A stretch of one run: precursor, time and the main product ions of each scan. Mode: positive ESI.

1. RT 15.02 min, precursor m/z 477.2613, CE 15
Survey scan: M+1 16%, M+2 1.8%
81.0319:5 83.0124:5 135.0823:5 147.1175:11 163.1131:10 204.1362:5 248.1658:6 276.1625:12 294.1678:34 295.8757:5 296.1874:5 345.1570:5 372.8688:12 386.2025:7 395.1985:4 432.2045:36 433.2109:31 434.2167:5 435.2013:6 458.8586:6 475.0518:6 477.2628:100

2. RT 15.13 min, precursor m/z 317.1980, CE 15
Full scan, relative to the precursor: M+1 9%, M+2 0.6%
70.9706:34 84.0233:40 108.1388:51 118.1556:38 127.0708:35 138.0938:34 167.0780:37 203.1225:36 208.1189:45 226.1562:42 229.1809:37 229.2770:35 237.1951:30 266.1731:54 272.1450:30 273.1436:100 285.9511:30 287.1987:42 292.9392:56 310.7823:45 313.2554:44 317.1940:33

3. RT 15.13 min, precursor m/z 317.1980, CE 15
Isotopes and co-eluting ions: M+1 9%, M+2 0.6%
99.0689:23 116.0263:64 163.1233:15 175.1314:46 176.0810:33 199.1133:21 212.1297:61 238.1087:22 251.9860:28 252.1258:25 260.0143:22 262.8055:27 272.1427:100 286.1670:20 292.1640:18 293.3496:21 301.1913:19 303.2100:19 305.2798:24 306.8033:18 308.9063:16 317.1984:32

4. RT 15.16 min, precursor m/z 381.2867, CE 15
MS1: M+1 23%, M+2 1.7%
112.0759:8 124.0756:6 126.0935:7 150.0515:7 150.0897:7 166.0850:8 178.0876:15 180.1007:15 181.1085:8 190.1226:5 206.1215:5 226.1617:8 234.1115:24 235.1166:8 236.1295:6 237.1260:5 263.1414:6 291.1720:32 292.1762:6 323.2169:5 336.2326:19 381.2859:100

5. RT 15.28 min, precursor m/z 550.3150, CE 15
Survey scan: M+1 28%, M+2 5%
109.1002:6 121.9609:7 197.1170:10 222.1477:5 227.7974:7 231.9264:7 244.8986:6 266.1765:5 312.1764:8 316.3199:5 342.2231:7 346.1485:5 407.1444:6 454.3472:7 470.9880:5 477.7260:8 505.2554:14 506.9051:6 507.2197:5 536.4594:6 536.6908:5 550.3155:100

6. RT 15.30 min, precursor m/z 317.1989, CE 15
87.0939:14 99.0639:9 123.0797:15 129.0682:9 141.0668:9 153.0756:10 157.1040:9 167.1867:11 179.1165:12 189.1268:30 193.1797:10 194.1531:17 214.0796:10 216.1403:12 228.1096:13 228.1503:9 236.1316:10 246.1699:11 261.1679:23 272.1389:12 295.1703:100 317.1979:17

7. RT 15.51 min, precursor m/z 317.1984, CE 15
97.0772:31 117.0702:24 119.0853:31 122.0704:37 137.1040:34 142.0806:34 157.1053:26 172.1076:42 175.1107:74 178.1205:35 178.1269:38 181.1352:26 188.1454:100 248.9864:27 261.1573:32 267.9943:32 272.1366:23 274.1423:44 277.0391:15 277.0445:41 317.1949:61

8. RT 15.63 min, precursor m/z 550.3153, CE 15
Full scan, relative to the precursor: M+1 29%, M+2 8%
69.9186:4 109.1021:6 165.0917:7 174.1077:4 179.0009:4 197.0968:4 217.0552:4 223.9600:4 255.1315:4 276.0919:10 316.1699:4 331.3395:5 492.0589:7 497.8914:6 505.2538:4 505.2664:9 506.2209:6 506.2483:4 517.8538:5 532.3077:6 532.8411:5 550.3172:100

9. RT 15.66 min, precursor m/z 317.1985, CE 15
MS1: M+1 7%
75.9982:31 91.0579:100 100.0763:26 137.9812:53 139.0509:27 150.0063:84 159.1128:31 175.0896:36 182.0800:31 203.1195:46 208.2633:40 215.8526:26 216.7956:40 218.8749:85 224.1315:34 226.1508:39 233.0444:34 233.2686:34 235.1566:26 257.2620:39 257.9712:43 277.9022:25

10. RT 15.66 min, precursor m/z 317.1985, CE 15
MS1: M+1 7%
67.9209:59 75.0416:93 78.9873:30 112.0747:41 119.0873:61 120.0887:44 142.0775:46 153.1151:54 174.0899:48 174.1035:100 175.9312:52 199.1242:48 202.8486:50 246.1847:48 265.1940:33 276.1624:41 292.1978:37 304.1913:61 306.1700:67 311.0963:94 311.3243:57 314.7169:72

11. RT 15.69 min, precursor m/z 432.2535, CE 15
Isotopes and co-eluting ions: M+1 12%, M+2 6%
70.0676:5 112.0742:4 125.0700:6 137.0715:55 165.0936:7 166.9936:3 182.1284:22 183.1344:4 215.2472:4 221.1325:4 221.1614:7 222.1470:10 225.2368:4 249.1624:19 266.2259:3 267.1660:5 294.2145:8 297.8866:4 387.1856:4 388.1794:5 389.1862:5 432.2524:100

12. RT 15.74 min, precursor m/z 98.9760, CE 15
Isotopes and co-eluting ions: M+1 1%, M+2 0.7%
62.9096:100 73.0445:37 74.9295:42 77.8724:33 89.9488:72 92.8864:35 94.0353:56

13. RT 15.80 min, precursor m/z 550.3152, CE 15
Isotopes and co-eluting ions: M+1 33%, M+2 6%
102.9840:5 109.1002:5 113.0248:3 126.0936:4 138.0990:3 165.0878:3 193.0083:3 197.1203:3 215.1284:4 247.2395:3 254.1313:3 303.0916:3 362.3879:5 441.1277:3 454.1581:5 460.4893:3 496.2604:3 505.2622:8 508.2346:4 522.0284:3 532.3258:4 550.3161:100

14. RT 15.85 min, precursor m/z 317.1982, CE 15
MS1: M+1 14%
79.0272:37 112.0742:34 134.8741:63 139.0998:48 149.0077:34 166.1272:58 180.1035:26 207.1260:24 216.9500:24 217.1287:30 220.9945:49 224.1359:24 228.1161:22 252.9456:21 272.1383:100 278.0422:36 287.2253:55 298.0518:37

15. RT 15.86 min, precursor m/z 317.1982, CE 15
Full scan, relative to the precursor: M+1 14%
78.9843:14 133.0643:13 133.1035:12 148.1139:15 155.0958:18 188.1098:19 188.1655:11 191.1026:12 194.1530:22 194.9316:15 203.1241:19 226.1520:100 236.9174:13 245.1165:11 273.1358:32 277.0429:16 287.8388:11 298.8398:11

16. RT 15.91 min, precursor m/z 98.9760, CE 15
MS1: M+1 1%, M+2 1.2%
50.9459:44 62.9003:100 65.0358:37 76.9898:46

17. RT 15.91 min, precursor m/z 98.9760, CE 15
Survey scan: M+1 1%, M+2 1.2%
79.1488:100

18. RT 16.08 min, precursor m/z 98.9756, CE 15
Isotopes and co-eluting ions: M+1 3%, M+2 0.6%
58.0644:94 73.0534:100 89.8634:66 89.9667:56 91.9970:98

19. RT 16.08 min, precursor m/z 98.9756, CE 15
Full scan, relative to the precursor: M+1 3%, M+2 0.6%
92.8281:100

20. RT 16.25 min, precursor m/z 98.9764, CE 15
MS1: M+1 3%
51.7107:57 54.3419:60 57.5666:97 61.0270:46 61.2769:77 62.8005:57 65.2222:74 66.3741:57 67.1101:61 67.3269:63 75.9911:66 76.8239:79 77.4492:100 84.2149:63 84.7129:100 84.9030:62 85.3425:63 94.2957:83

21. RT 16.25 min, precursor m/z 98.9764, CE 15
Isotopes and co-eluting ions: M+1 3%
51.4385:74 59.0316:53 64.7154:65 74.9211:53 86.7696:44 95.9933:100

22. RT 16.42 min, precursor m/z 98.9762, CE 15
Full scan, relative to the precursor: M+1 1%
66.9616:88 78.0008:47 78.0220:85 83.0356:100 87.1155:58 88.0641:55

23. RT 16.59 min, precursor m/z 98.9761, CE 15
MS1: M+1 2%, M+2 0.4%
67.9849:42 70.0861:78 72.0667:46 79.9635:39 82.9948:64 96.1133:100

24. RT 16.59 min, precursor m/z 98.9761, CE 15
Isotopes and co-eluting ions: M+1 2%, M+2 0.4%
61.9735:100 94.7511:86

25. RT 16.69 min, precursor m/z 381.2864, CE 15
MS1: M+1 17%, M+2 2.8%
103.0546:13 112.0781:9 113.9703:9 135.0900:9 148.1103:10 165.8490:14 168.1056:12 178.0881:19 206.1175:13 234.1148:15 235.1184:10 236.1278:10 237.1362:13 263.1388:19 279.1697:14 291.1750:17 291.3108:9 292.1732:41 332.9280:9 336.2274:69 358.8835:14 381.2879:100

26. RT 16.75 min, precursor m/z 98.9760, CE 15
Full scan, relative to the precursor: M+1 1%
55.0478:78 57.9480:55 70.0709:78 76.9096:59 76.9510:63 84.0916:100

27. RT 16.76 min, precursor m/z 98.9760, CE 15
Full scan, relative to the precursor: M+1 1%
52.9050:69 54.2937:93 54.3122:100 90.1666:66 91.5409:55

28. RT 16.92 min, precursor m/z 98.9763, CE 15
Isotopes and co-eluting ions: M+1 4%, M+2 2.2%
51.7790:56 52.6060:69 53.1326:35 55.7233:52 57.8528:71 59.7111:31 60.5479:40 69.4167:36 70.1133:71 71.4409:36 75.3225:36 76.2245:29 76.7947:40 84.5027:42 85.4561:33 85.8673:33 92.0806:42 92.8271:100 94.9543:33

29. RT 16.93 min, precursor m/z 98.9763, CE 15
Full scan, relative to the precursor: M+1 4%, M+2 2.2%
67.8201:100 88.0334:94

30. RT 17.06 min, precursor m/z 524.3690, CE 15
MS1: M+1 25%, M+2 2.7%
51.0520:43 61.0154:63 73.0680:81 162.8928:46 186.2383:46 267.8698:100 297.2797:48 325.8353:73 329.0188:65 344.0698:86 360.0043:56 438.9032:48 460.9072:41 486.2531:44 491.9914:42 492.6542:65 493.3581:41 495.1619:44 508.2610:49 508.5844:43 513.9465:43 524.3643:81

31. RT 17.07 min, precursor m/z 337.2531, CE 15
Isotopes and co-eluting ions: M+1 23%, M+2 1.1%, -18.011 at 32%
105.0700:30 157.1003:19 169.1005:27 170.1105:24 171.1187:33 179.0854:45 181.0994:19 182.1038:18 183.1215:34 190.9566:19 192.9855:22 199.1492:20 209.1332:100 210.1389:38 227.1439:24 229.1594:34 237.1564:20 253.1588:19 256.9656:29 265.1959:18 319.2397:67 337.2565:64

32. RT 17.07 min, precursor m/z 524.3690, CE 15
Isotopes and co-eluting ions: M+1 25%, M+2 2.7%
128.9673:6 157.1040:8 174.1015:8 180.0987:19 187.1462:16 217.0546:8 217.7777:9 239.1410:7 287.8907:13 304.7037:10 335.1986:6 382.0471:6 445.3913:11 466.3339:6 486.2504:13 490.9759:12 491.2163:8 495.7899:9 504.2632:100 504.4036:14 504.7634:13 524.3765:9

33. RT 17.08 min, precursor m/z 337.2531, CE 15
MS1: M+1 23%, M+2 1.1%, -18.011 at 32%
129.0701:12 142.0775:8 143.0842:15 168.0912:10 169.1019:9 171.1145:8 183.1180:16 185.0983:9 185.1334:8 198.1354:8 205.1054:8 209.1330:51 209.1409:8 227.1452:22 228.1441:7 237.1655:9 237.8078:7 256.9649:29 270.1267:7 279.2109:8 319.2428:48 337.2556:100

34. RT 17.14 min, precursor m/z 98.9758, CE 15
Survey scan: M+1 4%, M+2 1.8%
53.9065:30 56.0618:19 57.9665:14 59.9796:23 62.0861:26 63.0347:14 65.9545:19 69.0223:13 69.8902:17 69.9782:26 71.0093:19 73.1066:13 74.9981:40 84.8995:15 84.9287:22 90.1180:100 95.0235:15 96.8689:17

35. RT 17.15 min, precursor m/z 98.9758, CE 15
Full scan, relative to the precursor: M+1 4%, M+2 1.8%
83.7280:100

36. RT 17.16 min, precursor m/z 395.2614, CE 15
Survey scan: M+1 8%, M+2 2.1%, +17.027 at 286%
55.9465:58 62.0079:40 86.0973:54 97.0582:40 111.0035:43 160.0753:43 166.0922:39 166.9077:92 176.8276:43 202.8813:47 214.1297:46 217.2529:66 254.9101:64 266.7713:39 278.0364:40 284.1556:44 292.0230:45 334.1459:54 346.7588:49 350.1999:67 375.9276:58 395.2594:100

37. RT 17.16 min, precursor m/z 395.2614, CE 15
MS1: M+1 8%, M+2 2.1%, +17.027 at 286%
84.0433:31 110.0602:27 113.0812:29 161.0577:35 240.0967:79 250.1076:43 252.1669:59 254.9813:56 255.1488:25 291.1690:30 319.0576:31 327.8022:60 330.1737:32 336.2218:27 350.2325:34 350.6993:34 351.0619:51 372.2204:67 372.7108:51 372.7332:100 381.7552:24 382.1944:24

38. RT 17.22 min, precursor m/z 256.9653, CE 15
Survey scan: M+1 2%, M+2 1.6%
63.8928:62 80.0713:48 85.1045:100 93.8792:48 103.0932:62 129.1224:62 130.9829:55 131.8527:57 139.8149:45 140.1743:60 148.8690:50 154.0528:48 169.8780:45 177.9892:45 180.8817:57 202.8611:48 210.0096:71 217.0281:55 219.8332:79 230.2835:62 237.9278:55 239.7402:74

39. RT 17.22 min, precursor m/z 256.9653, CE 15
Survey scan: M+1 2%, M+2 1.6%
80.9357:36 98.9722:24 98.9748:37 99.1016:24 127.0758:35 132.0713:48 162.0563:30 183.1423:41 185.0678:63 192.0918:44 253.1978:25 254.7268:100

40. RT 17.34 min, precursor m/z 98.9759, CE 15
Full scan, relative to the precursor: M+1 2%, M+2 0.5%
51.2741:100 65.1692:80

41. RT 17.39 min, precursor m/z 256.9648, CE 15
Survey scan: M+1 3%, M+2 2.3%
52.9193:69 61.9838:100 68.0661:57 72.0425:50 91.1195:60 98.9754:74 103.9525:55 119.1566:61 143.0739:93 147.0556:90 147.0941:50 198.8590:57 202.1584:57 210.9925:52 221.0709:60 227.0186:69 232.2677:69 235.1445:76 248.9519:69 251.1008:50 253.1386:62 253.9668:55

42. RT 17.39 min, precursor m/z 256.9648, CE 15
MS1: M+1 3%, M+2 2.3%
79.0544:71 98.9750:100 99.9279:26 127.0777:42 170.1663:26 181.0757:70 188.1588:60 192.9799:28 235.1105:36 240.1124:51

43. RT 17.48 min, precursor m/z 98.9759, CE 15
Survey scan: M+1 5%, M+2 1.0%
57.0806:100 66.9276:55 68.0884:50 73.9641:71 75.9871:54 86.9328:91 87.9385:68 89.0321:85

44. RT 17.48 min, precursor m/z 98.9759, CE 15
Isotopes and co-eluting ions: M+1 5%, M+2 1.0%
56.9362:59 75.1053:100 82.7976:65

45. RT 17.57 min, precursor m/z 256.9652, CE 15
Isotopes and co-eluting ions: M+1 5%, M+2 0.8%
65.9407:100 98.9747:49 99.0225:47 110.8605:56 129.9949:49 153.0698:44 156.9314:51 158.0132:61 164.8068:82 174.8231:68 175.0881:82 191.1534:44 192.0024:47 198.0678:70 200.9573:72 213.2197:44 222.7535:56 223.0406:68 233.9170:56 234.1613:54 238.1064:93 238.9980:56

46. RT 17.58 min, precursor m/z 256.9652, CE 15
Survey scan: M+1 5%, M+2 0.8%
84.0812:37 93.0620:33 98.9758:100 98.9950:43 103.0539:27 112.9249:26 114.0963:40 184.9609:38 195.0162:35 196.1117:23 201.7638:25 221.9166:48

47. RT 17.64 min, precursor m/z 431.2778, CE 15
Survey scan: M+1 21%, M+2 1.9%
122.0602:6 154.0859:3 222.1445:3 222.1504:6 289.1233:4 305.0380:5 331.3550:4 339.2889:4 354.3798:3 357.2600:3 384.1099:3 385.1860:4 387.1867:2 387.1959:9 388.1868:6 388.1968:7 389.1779:3 407.7361:2 412.7364:6 413.7465:4 414.2410:4 431.2763:100

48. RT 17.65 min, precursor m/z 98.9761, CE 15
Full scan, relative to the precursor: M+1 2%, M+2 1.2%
68.0484:62 68.0627:75 74.9069:68 82.8998:55 85.9251:100 97.0196:72

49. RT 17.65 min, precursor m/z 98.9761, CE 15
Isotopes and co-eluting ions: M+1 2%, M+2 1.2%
54.6682:100 62.4571:80

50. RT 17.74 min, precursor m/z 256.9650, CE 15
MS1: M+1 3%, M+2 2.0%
50.9413:58 78.9960:79 89.9739:67 98.9736:100 111.8585:94 118.8632:58 131.8251:71 131.9887:44 135.9395:44 142.0549:81 158.0104:65 178.0795:67 191.1680:54 194.1533:48 205.2401:48 209.0049:46 209.9952:56 216.8696:46 222.0344:71 227.9201:71 247.2341:50 253.0622:54

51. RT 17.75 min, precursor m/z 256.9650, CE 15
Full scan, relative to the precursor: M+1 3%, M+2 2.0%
91.0523:75 98.9750:58 157.0889:38 181.1637:36 186.1488:49 207.1419:100 208.9787:40 213.1453:28 224.0412:57 240.2731:45

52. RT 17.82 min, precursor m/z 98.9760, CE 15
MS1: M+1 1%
50.9681:86 58.0532:53 61.0206:69 65.8840:100 80.9307:56 81.0056:49 85.1219:78

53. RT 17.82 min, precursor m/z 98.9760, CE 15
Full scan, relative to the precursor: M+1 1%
54.5134:100 55.8725:100

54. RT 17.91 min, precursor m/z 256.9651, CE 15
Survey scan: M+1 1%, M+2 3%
52.9318:37 79.9820:65 100.0815:63 102.9212:100 127.8822:37 130.1069:65 130.8737:65 135.8662:45 136.9297:45 141.8665:45 143.9349:82 148.1458:61 162.8531:41 162.8956:63 164.9550:51 176.8971:82 179.0009:45 182.7757:39 194.7810:63 195.9289:51 224.8352:45 252.0576:41

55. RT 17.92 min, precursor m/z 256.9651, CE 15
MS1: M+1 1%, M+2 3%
134.1324:47 148.9895:100 179.0257:50 193.9812:50 194.0121:58

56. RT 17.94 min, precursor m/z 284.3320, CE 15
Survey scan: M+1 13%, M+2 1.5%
50.9319:22 54.9465:13 71.0245:13 80.9056:15 85.9389:26 106.0175:13 110.0299:14 112.0928:16 119.9985:24 190.9269:10 199.1396:10 201.2321:10 208.0899:11 212.0145:10 222.8378:12 223.1131:13 228.2018:11 229.9176:21 249.2222:12 253.9948:11 277.7460:24 284.3314:100

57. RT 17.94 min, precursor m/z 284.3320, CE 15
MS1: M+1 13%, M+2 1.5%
56.9333:3 103.1255:3 184.8616:5 184.9590:5 187.0743:5 188.0652:4 192.9825:7 203.9724:3 210.1030:7 225.1287:6 225.1642:4 230.9784:10 239.9980:4 254.0825:4 267.2742:6 275.7748:5 284.3333:100

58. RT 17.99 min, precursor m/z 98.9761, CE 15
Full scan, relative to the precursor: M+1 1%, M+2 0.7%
51.9804:100 65.0416:58 77.0136:76 79.0795:56 96.9650:73

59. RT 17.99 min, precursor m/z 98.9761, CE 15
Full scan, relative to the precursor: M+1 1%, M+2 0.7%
50.1771:100 66.3442:49 70.5350:33 72.0671:67 72.2449:52 72.4143:31 81.5841:78

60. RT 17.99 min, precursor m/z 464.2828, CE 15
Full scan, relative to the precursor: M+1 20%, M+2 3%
93.0694:34 105.0695:57 110.0680:29 126.0227:93 131.0861:36 135.1167:24 145.1007:50 147.1177:35 160.1212:33 173.1325:30 201.1641:49 215.1805:56 229.1916:26 239.1847:29 267.0065:30 301.1269:27 321.2563:31 339.2665:25 339.2737:27 414.2934:35 419.1876:34 464.2878:100

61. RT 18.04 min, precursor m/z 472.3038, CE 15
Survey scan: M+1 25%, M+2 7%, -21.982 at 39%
110.0612:10 126.0555:6 129.0718:4 170.1062:15 231.1487:5 256.9678:5 281.1036:5 282.1191:5 290.1360:4 313.2779:5 374.9399:7 377.7170:8 387.2273:6 399.7416:5 400.7461:9 407.2537:13 415.2996:5 443.7874:5 444.2885:11 451.3008:5 455.3028:5 472.3036:100

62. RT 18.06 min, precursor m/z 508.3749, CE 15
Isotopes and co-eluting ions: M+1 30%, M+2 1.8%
78.0465:49 99.1300:39 152.1640:47 192.2254:38 213.1746:37 240.2902:64 243.0539:71 263.8960:91 310.8442:54 323.0049:58 352.2816:44 363.1882:50 375.0371:54 384.7094:43 401.7734:63 408.3875:44 418.2142:42 430.9251:53 470.2578:40 471.2641:43 475.0247:38 504.8210:100

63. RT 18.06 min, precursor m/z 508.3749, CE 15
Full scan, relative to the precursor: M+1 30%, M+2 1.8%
75.0338:16 124.8477:18 194.9622:23 220.9410:17 223.1752:21 290.1376:28 303.3739:24 357.8178:33 375.2008:30 418.2144:31 425.1759:18 440.2518:21 440.9744:21 453.2022:21 461.7881:18 477.9520:21 488.7388:75 488.7728:100 489.2921:20 497.0778:20 508.3731:29 508.3820:35

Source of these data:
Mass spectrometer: Waters SYNAPT G2-S
